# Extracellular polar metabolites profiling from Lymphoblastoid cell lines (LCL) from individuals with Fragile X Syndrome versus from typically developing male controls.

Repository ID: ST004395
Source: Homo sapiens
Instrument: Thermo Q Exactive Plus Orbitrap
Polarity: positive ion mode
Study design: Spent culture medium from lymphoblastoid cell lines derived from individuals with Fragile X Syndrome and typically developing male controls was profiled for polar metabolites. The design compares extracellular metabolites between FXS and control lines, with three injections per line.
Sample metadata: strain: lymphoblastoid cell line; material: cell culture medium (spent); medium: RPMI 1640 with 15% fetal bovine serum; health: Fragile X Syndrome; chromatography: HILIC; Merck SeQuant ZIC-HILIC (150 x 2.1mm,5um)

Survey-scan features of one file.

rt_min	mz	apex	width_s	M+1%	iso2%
8.50	343.015	1.8e5	7	-	-
8.50	321.033	1.5e5	10	-	-
8.50	405.189	1.1e5	16	-	-
8.50	576.193	1.1e5	13	-	-
8.50	344.049	7.8e4	10	-	-
8.50	194.129	7.0e4	6	-	-
8.50	301.099	6.3e4	7	-	-
8.53	331.060	1.8e5	7	-	-
8.53	192.999	9.7e4	9	-	-
8.53	127.123	6.2e4	14	-	-
8.53	267.097	5.8e4	9	-	-
8.55	366.031	7.5e4	13	-	-
8.55	198.017	6.9e4	16	-	-
8.55	146.165	4.4e4	6	-	-
8.57	111.056	3.4e5	104	-	-
8.57	117.066	9.3e4	19	-	-
8.57	346.059	8.2e4	7	-	-
8.57	164.128	7.3e4	55	-	-
8.57	142.086	7.2e4	7	-	-
8.57	210.124	5.9e4	6	-	-
8.57	126.103	4.9e4	13	-	-
8.60	271.077	8.0e4	13	-	-
8.60	336.033	6.3e4	6	-	-
8.60	200.041	5.8e4	7	-	-
8.62	214.006	1.5e5	13	-	-
8.62	358.015	1.2e5	7	-	-
8.62	74.099	8.3e4	10	-	-
8.62	124.076	5.4e4	16	-	-
8.65	114.105	8.2e4	69	-	-
8.65	381.031	8.1e4	11	-	-
8.67	361.059	2.9e5	16	-	-
8.67	87.044	2.9e5	14	-	-
8.67	438.201	2.3e5	11	-	-
8.67	265.069	2.2e5	13	-	-
8.67	209.103	1.5e5	10	-	-
8.67	257.128	1.3e5	14	-	-
8.67	144.102	9.9e4	62	-	-
8.67	165.102	7.4e4	16	-	-
8.67	219.097	7.2e4	17	-	-
8.67	164.082	7.0e4	10	-	-
